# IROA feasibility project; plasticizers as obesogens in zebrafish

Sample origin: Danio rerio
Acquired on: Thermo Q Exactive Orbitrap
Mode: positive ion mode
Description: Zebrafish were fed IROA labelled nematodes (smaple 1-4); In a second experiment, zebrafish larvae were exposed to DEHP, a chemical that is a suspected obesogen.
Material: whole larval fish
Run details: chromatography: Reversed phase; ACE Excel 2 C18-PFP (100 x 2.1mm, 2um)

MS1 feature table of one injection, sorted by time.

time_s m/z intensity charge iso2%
423 152.947 5.2e4 - -
423 147.065 4.9e4 - -
423 228.133 4.6e4 - -
423 169.047 4.3e4 - -
423 178.123 3.0e5 - -
423 134.044 2.2e5 - -
423 96.526 5.1e4 - -
424 90.507 5.8e4 - -
424 94.521 5.0e4 - -
424 261.130 3.5e5 1 -
424 256.175 1.9e5 1 -
424 284.206 7.8e4 1 -
424 139.052 5.1e4 - -
424 83.536 9.9e4 - -
425 123.536 6.0e4 - -
425 82.022 1.2e5 - -
425 208.133 1.1e5 1 -
425 126.039 1.1e5 - -
425 114.531 7.5e4 - -
426 145.035 3.5e5 - -
426 70.514 4.7e4 - -
426 223.107 5.9e4 - -
426 172.618 8.4e4 - -
426 168.609 4.4e4 - -
426 91.524 1.1e5 - -
427 83.037 6.9e4 - -
427 99.513 3.5e5 - -
427 269.058 7.3e4 1 -
429 185.128 4.5e4 - -
430 261.143 2.5e5 1 -
430 83.536 8.8e4 - -
431 184.096 2.2e5 1 -
431 212.206 7.2e4 2 -
431 123.049 4.8e4 - -
431 275.109 4.2e4 - -
432 83.037 7.9e4 - -
432 141.807 6.3e4 3 -
433 97.029 4.6e4 - -
433 402.667 5.1e4 2 -
433 138.091 6.7e4 - -
433 90.550 6.9e4 - -
434 431.178 1.3e5 2 -
434 300.436 6.1e4 3 -
434 203.091 4.6e4 - -
434 181.084 1.2e5 1 -
434 141.091 8.9e4 - -
434 158.081 5.3e4 - -
435 83.517 4.5e4 - -
435 138.128 9.0e4 1 -
435 197.612 5.5e4 2 -
435 201.620 1.3e5 2 -
435 83.536 9.8e4 - -
435 172.618 5.4e4 - -
436 228.133 4.2e4 - -
436 109.022 7.3e4 - -
436 90.507 4.7e4 - -
437 102.091 9.3e4 - -
437 90.503 8.9e4 - -
437 89.507 1.9e5 - -
437 218.984 5.0e4 - -
437 353.219 4.6e4 1 -
438 177.113 8.0e4 2 -
438 102.061 4.1e4 - -
438 90.548 9.5e4 - -
438 83.037 7.5e4 - -
438 70.514 4.4e4 - -
438 100.510 1.6e5 - -
438 178.123 6.7e4 - -
438 186.019 4.9e4 - -
438 206.102 4.4e4 - -
439 338.144 3.4e5 2 -
439 238.415 1.1e5 3 -
439 675.281 6.1e4 1 -
439 357.117 5.3e4 2 -
439 189.076 4.7e4 - -
439 90.521 9.6e4 - -
440 229.154 4.8e4 - -
440 300.201 3.2e5 1 -
440 305.156 1.9e5 1 -
440 283.174 1.6e5 1 -
440 161.064 5.5e4 2 -
440 209.078 4.3e4 - -
441 223.093 2.2e5 1 -
441 183.101 7.2e4 - -
441 70.514 4.3e4 - -
442 89.507 1.8e5 - -
442 345.152 4.6e4 2 -
442 102.062 4.2e4 - -
442 225.109 7.9e4 1 -
443 199.128 4.6e4 2 -
443 100.529 5.2e4 - -
443 180.051 2.4e5 2 -
443 139.123 7.2e4 - -
443 175.021 4.5e4 - -
443 99.506 4.2e4 - -
444 190.036 1.3e5 2 -
444 218.066 1.1e5 - -
444 201.620 9.8e4 2 -
444 167.034 9.0e4 - -
444 197.612 5.8e4 - -
444 208.082 5.8e4 - -
444 174.516 5.6e4 - -
444 113.036 4.9e4 - -
444 178.543 4.8e4 - -
444 591.191 2.9e5 1 6
444 341.156 2.7e5 1 -
444 334.054 2.4e5 1 7
444 462.619 1.9e5 2 -
444 108.536 1.1e5 - -
444 219.075 1.0e5 - -
444 194.067 9.5e4 - -
444 323.057 8.4e4 1 -
444 629.137 6.2e4 - -
444 254.089 6.1e4 - -
444 610.164 5.8e4 2 -
444 189.056 5.8e4 - -
444 199.041 5.6e4 - -
444 435.158 5.4e4 - -
444 292.544 4.8e4 - -
444 187.533 4.2e4 - -
444 111.541 1.7e5 - -
444 232.154 1.4e5 1 -
444 340.063 7.7e4 - -
444 216.515 6.9e4 - -
444 108.518 6.9e4 - -
444 137.515 6.7e4 - -
444 302.194 1.1e5 1 -
444 97.029 5.1e4 - -
445 90.507 5.3e4 - -
445 222.148 8.2e4 1 -
445 198.120 4.5e4 - -
446 83.037 6.6e4 - -
446 77.999 6.5e4 - -
446 132.102 4.7e4 - -
446 280.103 4.5e4 - -
446 90.506 7.1e4 - -
446 83.517 5.5e4 - -
446 228.133 4.7e4 - -
447 91.524 1.2e5 - -
447 90.521 1.1e5 - -
447 113.096 5.4e4 - -
447 313.049 5.0e4 - -
448 90.507 5.1e4 - -
448 96.526 5.3e4 - -
448 90.503 1.0e5 - -
448 218.984 5.1e4 - -
448 102.006 4.4e4 - -
449 156.042 2.8e5 - -
449 89.507 2.0e5 - -
449 223.107 1.9e5 1 -
449 385.172 6.2e4 - -
450 299.146 5.2e4 - -
450 74.060 1.3e5 - -
450 136.112 4.7e4 - -
451 170.081 5.3e4 - -
451 83.037 8.3e4 - -
451 197.078 7.4e4 - -
451 103.032 6.1e4 - -
451 99.044 4.3e4 - -
452 144.992 6.9e4 - -
452 186.019 5.3e4 - -
452 239.125 4.6e4 - -
452 349.183 1.3e5 1 -
452 172.102 1.1e5 1 -
452 327.200 1.0e5 1 -
452 159.065 6.7e4 - -
452 125.059 5.8e4 - -
452 70.514 4.8e4 - -
452 123.040 4.7e4 - -
452 135.062 4.3e4 - -
453 89.507 2.4e5 - -
453 171.065 9.6e4 - -
453 90.506 7.8e4 - -
453 150.120 7.4e4 - -
453 244.129 1.1e5 - -
453 236.110 5.8e4 - -
453 152.947 5.1e4 - -
453 220.116 1.3e5 1 -
453 132.102 8.4e4 - -
453 138.122 7.7e4 - -
453 228.133 2.7e5 - -
453 90.506 6.8e4 - -
454 116.107 5.0e4 - -
454 313.162 4.7e4 - -
454 196.037 2.0e5 2 -
454 194.175 1.3e5 1 -
455 187.032 1.4e5 2 -
455 207.545 1.3e5 2 -
455 316.065 1.2e5 - -
455 117.091 1.1e5 - -
455 90.521 8.8e4 - -
455 166.144 8.4e4 - -
455 224.090 5.8e4 - -
455 243.182 5.2e4 - -
455 131.106 1.2e5 - -
455 73.065 1.2e5 - -
455 215.125 8.6e4 - -
456 230.150 4.6e4 - -
456 97.534 4.7e4 - -
456 123.554 8.4e4 - -
456 83.037 6.6e4 - -
456 73.532 6.2e4 - -
456 209.078 1.4e5 1 -
457 169.086 3.4e5 1 -
457 204.122 6.8e4 - -
457 90.507 5.3e4 - -
457 111.522 4.8e4 - -
457 90.548 1.0e5 - -
457 102.060 4.8e4 - -
458 83.037 7.5e4 - -
458 264.141 7.3e4 - -
458 171.065 4.3e4 - -
458 141.071 6.1e4 - -
459 313.162 1.3e5 1 -
459 77.999 6.6e4 - -
459 97.029 6.3e4 - -
459 70.514 6.3e4 - -
459 81.014 5.7e4 - -
459 84.057 5.2e4 - -
459 133.084 4.5e4 - -
459 99.505 4.5e4 - -
459 108.536 2.5e5 - -
459 76.030 2.5e5 - -
459 193.100 2.3e5 - -
459 101.528 2.3e5 - -
459 144.048 9.7e4 - -
459 79.519 9.2e4 - -
459 91.542 7.6e4 - -
459 163.095 2.5e5 - -
459 292.067 1.9e5 - -
459 75.030 1.8e5 - -
459 146.091 1.7e5 - -
459 164.561 1.1e5 - -
459 229.091 1.0e5 - -
459 195.993 6.8e4 - -
459 117.066 6.3e4 - -
459 246.073 3.0e5 - -
459 153.106 3.0e5 - -
459 430.258 2.9e5 - -
459 119.071 2.7e5 - -
459 153.054 2.3e5 - -
459 117.057 2.3e5 - -
459 232.130 2.2e5 - -
459 181.097 2.1e5 - -
459 445.222 1.4e5 - -
459 235.106 1.4e5 - -
459 154.087 1.4e5 - -
459 224.111 1.4e5 - -
459 412.206 1.1e5 1 -
459 138.091 1.1e5 - -
459 146.060 9.8e4 - -
459 173.079 6.9e4 - -
459 415.224 3.0e5 1 -
459 148.057 2.2e5 - -
459 168.571 2.1e5 - -
459 147.099 2.0e5 - -
459 420.224 1.9e5 - -
459 200.103 1.8e5 - -
459 124.083 1.7e5 - -
459 422.237 1.6e5 - -
459 453.242 1.3e5 - -
459 119.090 1.2e5 - -
459 260.098 1.2e5 - -
459 168.121 1.1e5 - -
459 358.206 9.7e4 - -
459 100.529 7.9e4 - -
460 76.030 2.8e5 - -
460 197.101 2.3e5 - -
460 130.065 1.2e5 - -
460 152.098 1.0e5 - -
460 154.114 3.5e5 - -
460 300.086 3.1e5 - -
460 159.091 1.4e5 - -
460 248.123 9.9e4 - -
460 124.080 4.2e4 - -
460 227.130 2.2e5 - -
460 268.127 1.2e5 - -
460 211.117 1.1e5 - -
460 461.188 7.4e4 - -
460 469.206 6.9e4 - -
460 171.006 6.3e4 - -
460 140.107 5.9e4 - -
460 168.016 1.1e5 - -
460 395.410 1.0e5 - -
460 168.093 8.9e4 - -
460 183.140 7.1e4 - -
460 145.554 5.8e4 - -
460 177.957 5.3e4 - -
460 113.035 9.0e4 - -
460 193.143 6.0e4 - -
460 236.110 5.1e4 - -
461 111.541 2.7e5 - -
461 99.014 1.1e5 - -
461 244.129 8.9e4 - -
461 299.146 6.6e4 - -
461 195.993 4.8e4 - -
461 100.029 1.9e5 - -
461 88.076 1.2e5 - -
461 90.506 7.2e4 - -
461 108.518 6.1e4 - -
461 323.143 4.9e4 - -
461 331.159 1.0e5 - -
461 257.147 5.8e4 - -
462 156.042 2.7e5 - -
462 281.135 8.7e4 - -
462 90.550 6.7e4 - -
462 102.006 5.3e4 - -
462 103.050 5.1e4 - -
463 388.252 2.6e5 1 -
463 124.076 2.2e5 1 -
463 82.022 1.7e5 - -
463 393.207 7.3e4 1 -
463 371.226 6.7e4 1 -
463 195.099 4.4e4 - -
463 89.507 1.9e5 - -
463 272.159 1.5e5 - -
463 264.142 1.2e5 1 -
463 215.125 9.3e4 - -
463 73.532 6.3e4 - -
463 77.999 6.1e4 - -
464 83.536 9.9e4 - -
464 90.503 9.7e4 - -
464 90.521 9.1e4 - -
464 329.156 8.7e4 1 -
464 195.968 4.3e4 - -
465 111.117 6.9e4 - -
465 281.135 7.8e4 - -
465 88.521 4.6e4 - -
466 295.128 2.3e5 1 -
466 96.526 5.3e4 - -
466 159.970 5.8e4 - -
467 77.999 5.7e4 - -
467 116.071 4.2e4 - -
468 243.183 1.3e5 2 -
468 253.140 6.9e4 - -
468 73.532 6.3e4 - -
468 70.514 5.1e4 - -
468 100.510 1.5e5 - -
468 83.517 6.6e4 - -
468 90.549 9.9e4 - -
468 173.030 5.7e4 - -
469 250.127 1.9e5 1 -
469 90.503 9.9e4 - -
469 240.133 8.5e4 - -
469 119.001 7.0e4 - -
469 257.140 4.7e4 - -
470 402.232 5.0e4 - -
470 224.127 4.3e4 - -
471 127.075 9.7e4 - -
471 331.159 5.8e4 - -
471 91.524 1.3e5 - -
472 432.280 1.8e5 1 -
472 143.070 1.0e5 - -
472 125.059 8.9e4 - -
472 141.044 7.2e4 - -
472 415.252 4.3e4 - -
472 267.120 2.6e5 1 -
472 523.226 5.5e4 - -
472 129.536 5.0e4 - -
472 343.159 4.4e4 - -
472 437.236 4.3e4 - -
472 227.128 1.1e5 - -
472 297.129 8.2e4 1 -
472 283.093 4.6e4 - -
472 147.031 4.8e4 - -
473 169.086 2.7e5 1 -
473 204.122 1.9e5 1 -
473 132.809 1.7e5 - -
473 114.091 5.9e4 - -
473 187.097 5.5e4 - -
473 225.052 4.7e4 - -
473 89.507 2.2e5 - -
473 155.154 1.4e5 1 -
473 156.966 6.5e4 - -
473 232.155 6.4e4 1 -
473 111.522 5.6e4 - -
473 218.984 5.3e4 - -
473 102.062 4.3e4 - -
473 90.549 8.1e4 - -
473 77.999 5.8e4 - -
473 208.133 4.6e4 - -
474 74.060 1.7e5 1 -
474 144.992 6.5e4 - -
474 201.124 4.5e4 - -
474 281.135 9.2e4 1 -
474 341.157 7.9e4 1 -
474 183.101 7.1e4 1 -
474 157.055 4.2e4 - -
474 159.557 1.6e5 2 -
474 197.100 1.5e5 - -
474 108.518 6.5e4 - -
474 323.085 6.3e4 - -
474 171.065 6.2e4 - -
474 177.568 6.1e4 - -
474 113.036 5.6e4 - -
474 108.536 4.9e4 - -
474 83.536 9.8e4 - -
475 309.130 6.6e4 - -
475 223.093 6.3e4 - -
475 239.125 6.9e4 - -
